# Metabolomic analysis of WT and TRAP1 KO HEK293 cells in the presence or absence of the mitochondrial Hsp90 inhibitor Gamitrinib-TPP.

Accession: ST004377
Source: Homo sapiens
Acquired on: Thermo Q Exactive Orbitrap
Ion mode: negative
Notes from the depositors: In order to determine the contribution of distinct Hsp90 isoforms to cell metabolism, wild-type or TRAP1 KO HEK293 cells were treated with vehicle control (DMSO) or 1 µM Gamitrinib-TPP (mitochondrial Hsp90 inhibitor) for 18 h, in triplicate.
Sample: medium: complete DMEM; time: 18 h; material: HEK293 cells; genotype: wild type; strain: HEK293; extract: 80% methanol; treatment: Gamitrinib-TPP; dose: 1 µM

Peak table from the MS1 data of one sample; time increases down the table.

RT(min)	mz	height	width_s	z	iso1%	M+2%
17.91	76.970	2.7e4	26	-	-	-
17.91	128.072	2.3e4	40	-	-	-
17.93	331.902	4.7e4	77	-	-	-
17.93	280.958	2.3e4	38	-	-	-
17.95	141.023	4.1e4	24	-	-	-
17.97	172.952	3.3e4	33	-	-	-
17.97	166.051	2.3e4	78	-	-	-
17.99	141.011	4.7e4	49	-	-	-
17.99	112.024	2.3e4	29	-	-	-
18.02	196.976	7.8e4	17	-	-	-
18.04	172.966	3.1e4	29	-	-	-
18.04	119.039	2.6e4	17	-	-	-
18.04	438.901	2.4e4	32	-	-	-
18.04	238.994	2.4e4	74	-	-	-
18.06	313.891	3.9e4	74	-	-	-
18.06	260.964	2.9e4	176	-	-	-
18.08	396.866	5.2e4	78	-	-	-
18.08	314.928	3.5e4	147	-	-	-
18.08	254.929	2.7e4	25	-	-	-
18.10	149.061	2.9e4	265	-	-	-
18.10	219.176	2.4e4	41	-	-	-
18.13	98.044	3.2e4	287	-	-	-
18.15	114.936	2.6e4	79	-	-	-
18.19	330.902	2.9e5	69	-	-	-
18.19	312.892	2.5e5	69	-	-	-
18.19	412.863	3.0e4	104	-	-	-
18.19	294.880	3.0e4	48	-	-	-
18.19	475.842	2.8e4	37	-	-	-
18.19	169.051	2.7e4	75	-	-	-
18.22	356.910	2.9e4	138	-	-	-
18.24	141.023	4.5e4	45	-	-	-
18.26	276.932	7.0e4	171	-	-	-
18.28	414.876	6.5e4	77	-	-	-
18.28	408.879	6.0e4	61	-	-	-
18.28	141.024	3.5e4	16	-	-	-
18.28	117.031	3.1e4	243	-	-	-
18.30	337.899	5.3e4	129	-	-	-
18.30	244.013	3.4e4	15	-	-	-
18.33	348.912	1.1e5	63	-	-	-
18.33	370.869	1.0e5	85	-	-	-
18.33	562.860	5.1e4	50	-	-	-
18.33	390.869	5.0e4	60	-	-	-
18.33	426.890	4.6e4	63	-	-	-
18.33	119.039	2.6e4	19	-	-	-
18.33	430.836	2.5e4	42	-	-	-
18.35	302.001	3.1e4	90	-	-	-
18.35	466.870	3.0e4	79	-	-	-
18.35	159.041	2.4e4	17	-	-	-
18.35	147.041	2.3e4	37	-	-	-
18.37	137.941	2.0e5	79	-	-	-
18.37	184.938	8.5e4	85	-	-	-
18.37	314.888	2.5e4	61	-	-	-
18.37	310.957	2.5e4	50	-	-	-
18.37	95.980	2.3e4	38	-	-	-
18.39	336.899	2.2e5	145	-	-	-
18.39	214.981	9.8e4	138	-	-	-
18.39	335.903	6.4e4	143	-	-	-
18.39	254.883	3.0e4	95	-	-	-
18.39	248.974	2.7e4	24	-	-	-
18.39	275.936	2.5e4	32	-	-	-
18.41	269.942	1.3e5	87	-	-	-
18.41	110.940	5.7e4	69	-	-	-
18.41	166.054	3.3e4	233	-	-	-
18.41	486.877	3.1e4	67	-	-	-
18.41	143.010	2.3e4	30	-	-	-
18.44	388.892	7.4e4	102	-	-	-
18.44	186.934	3.6e4	79	-	-	-
18.44	139.938	2.6e4	73	-	-	-
18.44	236.911	2.5e4	53	-	-	-
18.44	162.031	2.4e4	62	-	-	-
18.48	293.946	2.8e4	52	-	-	-
18.48	416.876	2.7e4	54	-	-	-
18.48	155.021	2.3e4	126	-	-	-
18.50	484.880	1.5e5	78	1	30	-
18.50	292.892	1.2e5	86	-	-	-
18.50	474.843	6.4e4	66	-	-	-
18.50	347.919	4.2e4	79	-	-	-
18.50	371.869	3.4e4	81	-	-	-
18.50	136.943	2.9e4	71	-	-	-
18.50	164.952	2.6e4	40	-	-	-
18.50	170.082	2.5e4	64	-	-	-
18.52	299.002	7.6e4	104	-	-	-
18.52	162.956	6.2e4	70	-	-	-
18.52	172.966	3.3e4	46	-	-	-
18.52	119.039	2.5e4	15	-	-	-
18.52	410.987	2.4e4	13	-	-	-
18.55	411.090	3.4e4	78	-	-	-
18.57	310.902	2.7e5	89	-	-	-
18.57	311.902	5.5e4	87	-	-	-
18.57	76.970	3.1e4	58	-	-	-
18.57	293.891	2.7e4	85	-	-	-
18.57	205.072	2.6e4	67	-	-	-
18.59	254.961	1.2e5	215	-	-	-
18.59	418.902	3.8e4	117	-	-	-
18.59	161.036	2.9e4	73	-	-	-
18.59	196.971	2.4e4	52	-	-	-
18.61	283.029	7.4e4	133	-	-	-
18.61	151.051	4.8e4	179	-	-	-
18.61	156.944	2.7e4	85	-	-	-
18.63	256.992	2.3e5	165	-	-	-
18.63	408.902	6.6e4	73	-	-	-
18.63	212.929	2.5e4	79	-	-	-
18.66	512.877	2.9e4	77	-	-	-
18.70	292.946	1.3e5	87	-	-	-
18.70	233.924	9.2e4	87	-	-	-
18.70	218.964	4.0e4	89	-	-	-
18.70	84.991	2.2e4	19	-	-	-
18.72	141.011	4.5e4	29	-	-	-
18.74	488.906	6.0e4	89	-	-	-
18.74	340.924	5.2e4	90	-	-	-
18.74	172.952	3.3e4	21	-	-	-
18.74	312.900	3.0e4	115	-	-	-
18.77	557.177	4.9e4	16	2	62	-
18.77	141.024	3.7e4	21	-	-	-
18.77	314.982	2.5e4	29	-	-	-
18.79	449.105	3.2e4	24	-	-	-
18.79	143.992	2.6e4	67	-	-	-
18.79	150.056	2.5e4	66	-	-	-
18.79	168.067	2.3e4	56	-	-	-
18.81	172.970	3.4e4	77	-	-	-
18.83	328.925	1.6e5	120	1	17	-
18.83	181.010	1.4e5	229	-	-	-
18.83	116.973	1.2e5	234	-	-	-
18.83	118.970	4.0e4	134	-	-	-
18.83	470.895	3.9e4	85	-	-	-
18.83	185.118	2.3e4	29	-	-	-
18.85	305.023	1.5e5	113	-	-	-
18.85	263.036	1.1e5	133	-	-	-
18.85	211.931	4.2e4	82	-	-	-
18.85	286.974	3.3e4	95	-	-	-
18.88	120.035	1.4e5	352	-	-	-
18.88	288.909	9.1e4	81	-	-	-
18.88	234.976	8.4e4	176	-	-	-
18.88	143.021	6.2e4	291	-	-	-
18.88	138.988	3.4e4	251	-	-	-
18.88	154.997	3.0e4	32	-	-	-
18.88	220.945	2.7e4	89	-	-	-
18.90	233.978	1.0e5	178	-	-	-
18.90	250.948	5.6e4	103	-	-	-
18.90	135.032	4.6e4	16	-	-	-
18.90	141.013	4.1e4	8	-	-	-
18.90	141.023	4.1e4	9	-	-	-
18.90	119.039	2.4e4	13	-	-	-
18.90	370.881	2.4e4	41	-	-	-
18.90	119.032	2.3e4	44	-	-	-
18.92	263.013	9.0e4	90	-	-	-
18.92	222.028	5.6e4	129	-	-	-
18.92	122.033	3.3e4	238	-	-	-
18.92	207.009	2.9e4	124	-	-	-
18.94	174.962	7.5e4	191	-	-	-
18.94	204.971	6.7e4	151	-	-	-
18.94	234.922	5.8e4	86	-	-	-
18.94	328.985	5.1e4	48	-	-	-
18.94	336.965	4.4e4	126	-	-	-
18.94	446.964	4.2e4	95	-	-	-
18.94	410.988	2.7e4	20	-	-	-
18.96	286.912	2.1e5	82	-	-	-
18.96	364.961	9.1e4	153	-	-	-
18.96	238.892	7.4e4	8	-	-	-
18.96	387.027	6.7e4	86	-	-	-
18.96	345.016	4.8e4	73	-	-	-
18.96	186.518	4.1e4	79	-	-	-
18.96	334.969	3.7e4	151	-	-	-
18.96	434.929	3.5e4	89	-	-	-
18.96	287.912	3.5e4	82	-	-	-
18.96	234.983	2.5e4	82	-	-	-
18.96	616.896	2.4e4	7	-	-	-
20.77	75.009	2.7e5	6	1	5	-
20.77	103.004	1.3e5	4	1	7	-
20.77	83.025	1.0e5	4	-	-	-
20.77	157.012	4.5e4	6	-	-	-
20.77	96.009	3.4e4	6	-	-	-
20.77	89.996	2.6e4	6	-	-	-
20.77	86.000	2.3e4	7	-	-	-
20.80	201.026	1.9e5	7	1	11	13
20.80	217.003	1.5e5	7	1	6	-
20.80	116.929	1.2e5	7	-	-	-
20.80	176.984	4.6e4	5	-	-	-
20.80	115.004	4.5e4	7	-	-	-
20.80	178.973	4.5e4	7	-	-	-
20.80	73.030	4.0e4	8	-	-	-
20.80	181.947	3.8e4	7	-	-	-
20.80	99.006	3.8e4	8	-	-	-
20.80	236.993	3.7e4	5	1	17	17
20.80	156.991	3.3e4	7	-	-	-
20.80	175.025	2.7e4	5	-	-	-
20.80	174.993	2.6e4	5	-	-	-
20.80	139.001	2.3e4	5	-	-	-
20.80	191.020	2.3e4	11	-	-	-
20.82	155.002	2.7e5	7	-	-	-
20.82	83.025	2.5e5	8	1	3	-
20.82	96.970	2.2e5	8	-	-	-
20.82	242.985	1.9e5	7	1	7	33
20.82	94.981	1.9e5	7	-	-	-
20.82	119.035	1.3e5	7	1	6	3
20.82	72.993	1.3e5	5	-	-	-
20.82	114.020	1.3e5	7	1	5	-
20.82	182.964	1.2e5	15	1	4	32
20.82	102.020	9.0e4	5	-	-	-
20.82	149.009	7.7e4	7	-	-	-
